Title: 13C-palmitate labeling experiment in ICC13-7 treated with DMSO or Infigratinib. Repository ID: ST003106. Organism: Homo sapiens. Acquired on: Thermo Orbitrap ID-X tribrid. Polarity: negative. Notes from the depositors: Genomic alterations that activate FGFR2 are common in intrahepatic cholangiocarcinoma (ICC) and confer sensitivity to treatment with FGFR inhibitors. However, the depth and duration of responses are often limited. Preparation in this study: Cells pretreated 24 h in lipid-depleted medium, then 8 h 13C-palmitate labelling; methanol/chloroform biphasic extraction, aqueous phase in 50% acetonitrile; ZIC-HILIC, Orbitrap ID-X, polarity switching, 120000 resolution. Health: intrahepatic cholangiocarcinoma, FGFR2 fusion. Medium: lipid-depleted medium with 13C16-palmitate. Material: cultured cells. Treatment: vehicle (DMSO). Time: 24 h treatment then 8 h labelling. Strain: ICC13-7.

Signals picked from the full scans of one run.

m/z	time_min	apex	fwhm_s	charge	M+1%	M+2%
119.071	3.64	1.0e6	12	-	-	-
121.041	3.64	5.4e5	8	-	-	-
137.024	3.64	2.7e5	4	-	-	-
117.929	3.64	2.3e5	6	-	-	-
194.906	3.64	1.4e5	4	-	-	-
130.051	3.64	1.2e5	10	1	4	25
129.020	3.64	1.2e5	4	-	-	-
126.905	3.64	1.1e5	7	-	-	-
212.075	3.67	9.9e5	9	-	-	-
134.047	3.67	3.5e5	8	-	-	-
193.054	3.67	1.1e5	7	-	-	-
115.004	3.68	4.9e5	5	-	-	-
117.929	3.68	3.7e5	14	-	-	-
178.051	3.68	2.3e5	5	-	-	-
129.019	3.68	1.2e5	11	-	-	-
134.895	3.70	6.7e5	7	-	-	-
134.047	3.70	3.2e5	10	-	-	-
190.054	3.70	1.3e5	9	1	9	-
194.906	3.72	1.5e5	4	-	-	-
207.069	3.74	1.0e6	18	-	-	-
110.976	3.74	5.0e5	11	-	-	-
192.067	3.74	2.8e5	10	-	-	-
94.982	3.74	1.1e5	9	-	-	-
193.054	3.74	1.0e5	11	-	-	-
178.051	3.75	5.3e5	4	-	-	-
115.040	3.75	4.1e5	9	-	-	-
180.058	3.75	1.9e5	4	1	4	-
143.108	3.75	1.8e5	18	-	-	-
126.905	3.75	1.0e5	9	-	-	-
115.004	3.78	5.0e5	9	1	4	2
85.030	3.78	3.1e5	20	-	-	-
194.906	3.78	1.6e5	7	-	-	-
190.054	3.78	1.3e5	11	1	8	-
115.040	3.79	5.6e5	11	-	-	-
119.071	3.79	5.2e5	12	-	-	-
126.905	3.79	1.8e5	9	-	-	-
76.970	3.81	1.6e6	7	-	-	-
115.076	3.81	5.9e5	13	1	7	-
103.040	3.81	1.6e5	11	-	-	-
116.929	3.83	1.6e6	4	1	0	-
175.043	3.83	1.0e6	4	-	-	-
115.040	3.83	3.6e5	7	-	-	-
134.895	3.83	3.6e5	3	-	-	-
117.929	3.83	3.3e5	19	-	-	-
110.976	3.83	2.5e5	9	-	-	-
137.025	3.83	2.0e5	4	-	-	-
141.924	3.83	1.8e5	9	-	-	-
180.058	3.85	3.1e5	7	-	-	-
176.043	3.85	1.1e5	20	-	-	-
134.895	3.86	6.2e5	9	-	-	-
110.976	3.86	5.7e5	7	-	-	-
119.071	3.86	4.5e5	7	-	-	-
115.004	3.86	3.1e5	7	-	-	-
136.892	3.86	1.9e5	26	-	-	-
133.051	3.86	1.2e5	7	-	-	-
147.066	3.86	9.8e4	11	-	-	-
178.051	3.89	8.2e5	19	1	11	1
134.047	3.89	2.9e5	9	-	-	-
71.025	3.89	2.5e5	20	-	-	-
192.067	3.89	2.2e5	5	-	-	-
116.928	3.90	1.2e6	6	-	-	-
115.040	3.90	3.2e5	5	-	-	-
134.895	3.90	2.9e5	7	-	-	-
115.076	3.90	2.4e5	7	-	-	-
129.056	3.90	1.3e5	20	-	-	-
76.970	3.93	1.5e6	14	-	-	-
218.103	3.93	7.7e5	11	-	-	-
194.906	3.93	1.6e5	11	-	-	-
100.986	3.93	9.9e4	7	-	-	-
121.029	3.94	1.4e6	7	-	-	-
116.929	3.94	1.1e6	8	-	-	-
182.013	3.94	9.4e5	8	1	6	8
115.004	3.94	2.9e5	9	-	-	-
137.024	3.94	1.5e5	5	-	-	-
180.058	3.96	3.5e5	15	-	-	-
123.989	3.96	1.1e5	25	-	-	-
182.013	3.98	1.8e6	14	1	3	4
134.895	3.98	5.6e5	9	-	-	-
110.976	3.98	5.4e5	11	-	-	-
115.076	3.98	4.7e5	7	-	-	-
126.905	3.98	2.7e5	11	-	-	-
141.924	3.98	2.0e5	14	-	-	-
85.030	4.00	3.5e5	14	-	-	-
137.024	4.00	2.7e5	15	-	-	-
115.040	4.02	7.1e5	9	-	-	-
87.009	4.04	2.6e5	27	-	-	-
103.040	4.04	1.8e5	18	-	-	-
194.906	4.04	1.6e5	8	-	-	-
190.054	4.04	1.2e5	16	-	-	-
198.036	4.04	1.1e5	10	-	-	-
116.929	4.05	1.1e6	5	-	-	-
115.077	4.05	1.8e5	5	-	-	-
157.123	4.05	1.1e5	18	-	-	-
76.970	4.08	1.5e6	11	-	-	-
212.075	4.08	9.1e5	23	-	-	-
87.045	4.08	4.1e5	16	-	-	-
119.071	4.08	3.5e5	9	-	-	-
101.061	4.08	1.5e5	8	-	-	-
129.056	4.08	1.3e5	17	-	-	-
127.076	4.08	1.1e5	5	-	-	-
